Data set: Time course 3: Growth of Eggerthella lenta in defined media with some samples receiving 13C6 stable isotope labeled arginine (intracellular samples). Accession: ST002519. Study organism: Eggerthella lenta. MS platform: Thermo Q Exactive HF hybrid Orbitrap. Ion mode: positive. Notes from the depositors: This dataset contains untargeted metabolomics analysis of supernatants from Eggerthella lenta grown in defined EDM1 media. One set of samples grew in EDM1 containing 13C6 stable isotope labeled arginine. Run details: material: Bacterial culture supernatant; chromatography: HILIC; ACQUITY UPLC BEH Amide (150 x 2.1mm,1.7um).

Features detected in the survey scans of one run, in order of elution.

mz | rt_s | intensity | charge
214.0298 | 326 | 2.5e5 | -
540.3314 | 326 | 5.6e4 | -
127.0727 | 326 | 5.5e4 | -
196.1898 | 326 | 4.7e4 | -
179.0643 | 326 | 3.8e4 | -
196.9443 | 326 | 3.2e4 | -
201.9917 | 326 | 2.9e4 | -
103.0543 | 326 | 2.7e4 | -
75.0999 | 326 | 2.7e5 | -
214.1441 | 326 | 2.1e5 | -
197.1681 | 326 | 8.9e4 | -
98.0601 | 326 | 7.2e4 | -
196.1175 | 326 | 5.5e4 | -
72.0445 | 326 | 2.8e4 | -
130.0652 | 326 | 2.2e4 | -
78.0422 | 327 | 4.9e4 | -
214.0568 | 327 | 6.8e4 | -
142.0005 | 327 | 3.6e4 | -
198.2366 | 327 | 2.7e4 | -
288.1965 | 327 | 2.5e4 | -
88.0758 | 329 | 2.5e5 | -
214.0432 | 329 | 5.2e4 | -
76.0758 | 329 | 4.9e4 | -
215.1510 | 329 | 3.9e4 | -
141.1388 | 329 | 3.5e4 | -
90.9767 | 329 | 2.8e4 | -
108.0446 | 329 | 2.4e4 | -
214.1156 | 329 | 1.4e5 | -
214.1292 | 329 | 5.2e4 | -
176.1438 | 329 | 2.5e4 | -
178.1232 | 329 | 2.2e4 | -
100.1122 | 330 | 1.7e5 | 1
88.1122 | 330 | 1.2e5 | -
215.1050 | 330 | 1.1e5 | -
214.1326 | 330 | 7.3e4 | -
208.1698 | 330 | 3.9e4 | -
185.1654 | 330 | 2.8e4 | -
117.0659 | 330 | 2.6e4 | -
69.0700 | 330 | 2.6e4 | -
95.0492 | 331 | 1.8e5 | -
139.0504 | 331 | 1.2e5 | -
197.1675 | 331 | 1.0e5 | -
214.2107 | 331 | 5.1e4 | -
73.0761 | 331 | 1.6e5 | -
98.0965 | 331 | 1.1e5 | -
214.0495 | 331 | 8.0e4 | -
196.1491 | 331 | 4.5e4 | -
584.3573 | 331 | 3.5e4 | -
188.1289 | 331 | 3.4e4 | -
606.3699 | 331 | 3.3e4 | -
210.1847 | 331 | 3.0e4 | -
198.1236 | 331 | 3.0e4 | -
156.1384 | 331 | 2.6e4 | -
203.1254 | 331 | 2.5e4 | -
185.0926 | 331 | 2.3e4 | -
126.1109 | 331 | 2.2e4 | -
105.0449 | 332 | 1.7e5 | -
213.2077 | 332 | 7.0e4 | -
215.1088 | 332 | 5.2e4 | -
78.0421 | 332 | 4.5e4 | -
223.0544 | 332 | 3.8e4 | -
183.1239 | 332 | 3.3e4 | -
193.1055 | 332 | 2.8e4 | -
420.3191 | 332 | 2.5e4 | -
103.1230 | 332 | 2.3e4 | -
147.9837 | 332 | 2.2e4 | -
214.1192 | 332 | 7.8e4 | -
106.0499 | 332 | 6.2e4 | -
132.1045 | 332 | 5.3e4 | -
184.1446 | 332 | 4.1e4 | -
99.0917 | 332 | 4.0e4 | -
246.2427 | 332 | 3.6e4 | -
222.1847 | 332 | 3.4e4 | -
174.1128 | 332 | 2.9e4 | -
628.3838 | 332 | 2.8e4 | -
125.9864 | 332 | 2.7e4 | -
123.9408 | 332 | 2.6e4 | -
213.8666 | 333 | 3.1e4 | -
130.9329 | 333 | 2.7e4 | -
225.2055 | 333 | 2.5e4 | -
536.1659 | 333 | 2.5e4 | -
214.0354 | 334 | 2.5e5 | -
100.1122 | 334 | 1.7e5 | -
213.9679 | 334 | 4.6e4 | -
106.0498 | 334 | 6.8e4 | -
197.1292 | 334 | 3.9e4 | -
540.8329 | 334 | 3.7e4 | -
118.0887 | 334 | 3.5e4 | -
112.0506 | 334 | 3.5e4 | -
109.0762 | 334 | 3.2e4 | -
95.0604 | 334 | 2.9e4 | -
160.9647 | 334 | 2.8e4 | -
213.1607 | 334 | 2.7e4 | -
83.0856 | 334 | 2.4e4 | -
90.0914 | 335 | 1.2e5 | -
119.0856 | 335 | 7.2e4 | -
214.2044 | 336 | 5.4e4 | -
214.1399 | 336 | 4.5e4 | -
144.1133 | 336 | 2.2e4 | -
88.0758 | 336 | 2.6e5 | -
111.0918 | 336 | 1.6e5 | -
128.0820 | 336 | 3.3e4 | -
195.1857 | 336 | 3.0e4 | -
187.1519 | 336 | 2.5e4 | -
153.0660 | 336 | 2.3e4 | -
214.0706 | 337 | 2.7e5 | -
139.0504 | 337 | 1.1e5 | -
85.0761 | 337 | 5.7e4 | -
198.2009 | 337 | 2.4e4 | -
196.1615 | 337 | 2.5e5 | -
198.1812 | 337 | 1.6e5 | -
196.1561 | 337 | 1.0e5 | -
180.1501 | 337 | 3.4e4 | -
193.1426 | 337 | 2.8e4 | -
185.1283 | 337 | 2.8e4 | -
214.0354 | 338 | 2.2e5 | -
214.0604 | 338 | 9.5e4 | -
433.3324 | 338 | 2.8e4 | -
188.1069 | 338 | 2.5e4 | -
337.1430 | 338 | 2.2e4 | -
76.0394 | 339 | 6.8e4 | -
118.0686 | 339 | 5.5e4 | -
518.3182 | 339 | 2.9e4 | -
394.3527 | 339 | 2.8e4 | -
194.1386 | 339 | 2.6e4 | -
650.3956 | 339 | 2.6e4 | -
117.1387 | 339 | 2.3e4 | -
134.1066 | 339 | 2.3e4 | -
142.9623 | 339 | 2.3e4 | -
159.0266 | 339 | 4.0e4 | -
100.0781 | 339 | 3.0e4 | -
169.0972 | 339 | 2.4e4 | -
103.1311 | 339 | 2.2e4 | -
72.9372 | 339 | 2.2e4 | -
158.0192 | 340 | 5.2e4 | -
90.9767 | 340 | 2.5e4 | -
215.1127 | 341 | 4.0e4 | -
60.0558 | 341 | 2.7e5 | -
214.0671 | 341 | 2.6e5 | -
196.1505 | 341 | 6.1e4 | -
214.2111 | 342 | 4.8e4 | -
140.9970 | 342 | 2.7e4 | -
74.0237 | 342 | 2.3e4 | -
215.1043 | 342 | 1.2e5 | -
93.0739 | 342 | 1.1e5 | -
197.1679 | 342 | 9.6e4 | -
214.1305 | 342 | 6.4e4 | -
88.0951 | 342 | 3.8e4 | -
204.1140 | 342 | 3.5e4 | -
200.0750 | 342 | 3.2e4 | -
203.9706 | 342 | 2.8e4 | -
82.9449 | 342 | 2.5e4 | -
160.0311 | 342 | 2.3e4 | -
562.3435 | 343 | 5.5e4 | -
343.2122 | 344 | 4.5e4 | -
157.0974 | 344 | 3.4e4 | -
154.0445 | 344 | 3.0e4 | -
272.1430 | 344 | 2.8e4 | -
182.1295 | 344 | 2.6e4 | -
438.3796 | 344 | 2.6e4 | -
73.0888 | 344 | 2.5e4 | -
146.0600 | 344 | 2.5e4 | -
184.1814 | 344 | 2.2e4 | -
214.1510 | 344 | 1.4e5 | -
213.9753 | 344 | 5.3e4 | -
106.0499 | 344 | 5.2e4 | -
161.0264 | 344 | 2.4e4 | -
231.1030 | 345 | 6.3e4 | -
214.1265 | 345 | 5.9e4 | -
196.9438 | 345 | 2.8e4 | -
336.3115 | 345 | 2.2e4 | -
142.0040 | 346 | 1.9e5 | -
214.0602 | 346 | 1.1e5 | -
139.0503 | 346 | 1.1e5 | -
107.0704 | 346 | 1.1e5 | -
214.1224 | 346 | 9.3e4 | -
196.1526 | 346 | 8.4e4 | -
196.2218 | 346 | 6.4e4 | -
159.0266 | 346 | 4.4e4 | -
196.1446 | 346 | 4.0e4 | -
197.1292 | 346 | 3.8e4 | -
132.1214 | 346 | 3.6e4 | -
156.1385 | 346 | 2.7e4 | -
152.0567 | 346 | 2.6e4 | -
114.9563 | 346 | 2.3e4 | -
60.0645 | 347 | 2.6e5 | -
214.1121 | 347 | 2.1e5 | -
128.1183 | 347 | 7.7e4 | -
215.0355 | 347 | 3.9e4 | -
188.1068 | 347 | 2.7e4 | -
91.0417 | 347 | 2.7e4 | -
81.0335 | 347 | 2.4e4 | -
214.3119 | 347 | 3.7e4 | -
182.1538 | 347 | 3.3e4 | -
118.0675 | 347 | 7.5e4 | -
172.0973 | 347 | 3.3e4 | -
218.0843 | 347 | 2.9e4 | -
118.0885 | 347 | 2.9e4 | -
313.8820 | 347 | 2.8e4 | -
134.1177 | 348 | 1.2e5 | -
